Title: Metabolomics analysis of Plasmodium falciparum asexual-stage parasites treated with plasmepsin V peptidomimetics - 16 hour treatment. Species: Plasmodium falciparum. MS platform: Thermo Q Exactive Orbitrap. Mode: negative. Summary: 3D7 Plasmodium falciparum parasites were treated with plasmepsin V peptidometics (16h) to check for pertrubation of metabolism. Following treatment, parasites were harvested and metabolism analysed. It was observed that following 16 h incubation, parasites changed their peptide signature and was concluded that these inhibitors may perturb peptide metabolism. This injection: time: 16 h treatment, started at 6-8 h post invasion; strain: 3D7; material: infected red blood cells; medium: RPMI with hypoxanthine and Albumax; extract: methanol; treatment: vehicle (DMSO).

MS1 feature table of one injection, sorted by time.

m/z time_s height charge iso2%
391.297 425 6.5e4 - -
1001.331 425 5.9e4 - -
780.762 426 1.4e5 - -
769.775 426 9.6e4 - -
904.554 426 6.3e4 - -
122.033 427 8.6e4 - -
705.799 427 8.0e4 - -
193.123 427 6.1e4 - -
772.748 428 6.1e4 - -
811.763 428 5.8e4 - -
648.119 429 1.0e5 - -
749.539 429 6.3e4 - -
420.877 429 6.2e4 - -
873.381 430 1.0e5 - -
748.530 430 7.6e4 - -
1120.635 430 6.7e4 - -
661.451 430 6.0e4 - -
135.971 430 5.9e4 - -
864.727 431 8.2e4 - -
686.781 431 6.4e4 - -
151.015 432 3.4e5 1 -
526.831 432 2.0e5 - -
100.998 432 5.8e4 - -
122.958 434 7.2e4 - -
297.153 435 1.0e5 - -
766.540 435 9.8e4 - -
992.689 435 6.0e4 - -
281.249 436 8.3e4 - -
876.691 437 1.8e5 - -
495.841 437 1.0e5 - -
836.544 437 6.0e4 - -
683.818 437 5.9e4 - -
116.934 438 3.3e5 - -
845.229 438 6.3e4 - -
221.155 440 1.0e5 - -
199.007 440 1.0e5 - -
155.108 440 6.4e4 - -
673.483 440 6.3e4 - -
382.207 440 6.1e4 - -
847.659 441 1.6e5 - -
736.798 441 1.2e5 - -
236.105 441 9.5e4 - -
309.172 441 7.7e4 - -
944.024 441 7.4e4 - -
560.817 442 6.5e4 - -
769.771 442 6.0e4 - -
144.111 443 1.8e5 - -
719.264 443 1.1e5 - -
188.906 443 9.5e4 - -
213.186 443 8.5e4 - -
871.658 443 7.2e4 - -
164.900 444 1.2e5 - -
833.743 444 7.5e4 - -
834.527 444 6.6e4 - -
861.675 444 6.1e4 - -
235.170 445 1.1e5 - -
162.903 446 1.8e5 - -
614.802 446 9.3e4 - -
312.172 446 8.0e4 - -
822.752 446 7.3e4 - -
212.075 446 6.9e4 - -
325.184 447 3.0e5 1 11
136.999 447 2.8e5 - -
178.051 447 2.7e5 - -
277.145 447 1.7e5 1 -
255.088 447 8.5e4 - -
242.071 447 7.9e4 - -
182.989 447 7.8e4 - -
227.202 447 7.7e4 - -
845.644 447 7.3e4 - -
165.019 447 7.0e4 - -
848.667 447 6.8e4 - -
281.139 447 6.4e4 - -
1003.671 447 6.1e4 - -
652.790 448 1.2e5 - -
794.558 448 8.3e4 - -
134.061 448 6.3e4 - -
515.850 449 1.2e5 - -
763.563 450 2.9e5 - -
239.140 450 1.5e5 - -
137.024 450 1.1e5 - -
386.182 450 8.0e4 - -
250.145 450 5.8e4 - -
339.200 451 1.8e5 - -
122.000 451 1.5e5 - -
171.012 451 9.8e4 - -
184.001 451 6.3e4 - -
234.064 452 3.0e5 2 -
247.072 452 2.7e5 2 -
569.265 452 2.4e5 - -
238.108 452 1.2e5 - -
256.236 452 9.1e4 - -
220.147 452 8.7e4 - -
229.144 452 6.4e4 - -
623.239 453 2.1e5 - -
249.078 453 2.0e5 - -
254.103 453 1.8e5 - -
227.057 453 1.7e5 - -
663.259 453 1.6e5 - -
187.134 453 1.6e5 - -
149.061 453 1.6e5 - -
207.139 453 1.5e5 - -
185.118 453 1.4e5 - -
199.170 453 1.4e5 - -
287.161 454 3.4e5 - -
203.093 454 3.2e5 - -
173.118 454 3.1e5 - -
131.071 454 3.1e5 - -
500.277 454 3.1e5 - -
220.049 454 2.9e5 - -
112.986 454 2.8e5 - -
227.093 454 2.8e5 - -
338.245 454 2.7e5 - -
112.833 454 2.7e5 - -
169.087 454 1.5e5 - -
217.108 454 1.3e5 - -
128.333 454 1.1e5 - -
448.306 454 9.8e4 - -
805.447 454 3.6e5 1 -
653.909 454 3.6e5 - -
255.113 454 3.4e5 - -
597.312 454 3.4e5 - -
185.082 454 3.4e5 - -
261.136 454 3.3e5 - -
812.972 454 3.1e5 2 -
173.082 454 2.8e5 - -
145.087 454 2.0e5 - -
199.098 454 2.0e5 - -
213.114 454 1.8e5 - -
115.040 454 1.7e5 - -
213.077 454 1.7e5 - -
929.445 454 1.5e5 - -
260.129 454 1.4e5 - -
215.093 454 1.3e5 - -
236.614 455 3.6e5 - -
136.040 455 3.3e5 - -
117.056 455 3.3e5 - -
147.066 455 3.2e5 - -
159.066 455 3.1e5 - -
170.082 455 2.8e5 - -
186.113 455 2.4e5 - -
198.077 455 1.7e5 - -
201.114 455 9.4e4 - -
139.040 455 8.7e4 - -
297.066 456 3.7e5 - -
198.041 456 2.5e5 - -
350.040 456 2.4e5 - -
456.181 456 1.8e5 - -
480.995 456 1.6e5 - -
192.017 456 1.6e5 - -
170.046 456 1.5e5 - -
244.020 457 2.3e5 - -
309.992 457 1.8e5 - -
415.957 457 1.6e5 - -
349.985 457 1.1e5 - -
521.920 457 9.9e4 - -
254.698 458 1.4e5 - -
461.394 458 9.9e4 - -
355.430 459 1.2e5 - -
375.426 459 9.0e4 - -
441.864 460 1.6e5 - -
408.412 460 1.3e5 - -
719.762 460 8.4e4 - -
194.064 460 7.7e4 - -
91.638 460 6.5e4 - -
167.961 461 1.8e5 - -
473.859 461 1.3e5 - -
206.960 461 9.3e4 - -
190.944 462 3.6e5 - -
123.971 462 2.0e5 - -
303.909 462 1.4e5 - -
122.976 462 1.0e5 - -
874.675 462 9.1e4 - -
590.815 463 2.3e5 - -
789.403 463 1.5e5 - -
158.991 463 9.2e4 - -
325.904 463 8.2e4 - -
296.908 464 2.5e5 - -
188.953 464 1.8e5 - -
507.835 464 1.7e5 - -
368.884 464 1.4e5 - -
188.967 464 1.3e5 - -
188.907 464 1.3e5 - -
100.973 464 8.6e4 - -
211.574 465 2.0e5 - -
674.797 465 1.5e5 - -
822.757 465 9.0e4 - -
228.969 466 1.2e5 - -
184.975 466 1.1e5 - -
122.983 466 1.1e5 - -
250.036 466 1.1e5 - -
873.673 466 1.0e5 - -
294.869 466 1.0e5 - -
820.571 466 7.9e4 - -
420.878 466 6.8e4 - -
970.689 467 1.4e5 - -
813.735 467 1.2e5 - -
228.894 467 9.8e4 - -
163.964 467 8.5e4 - -
772.246 467 7.9e4 - -
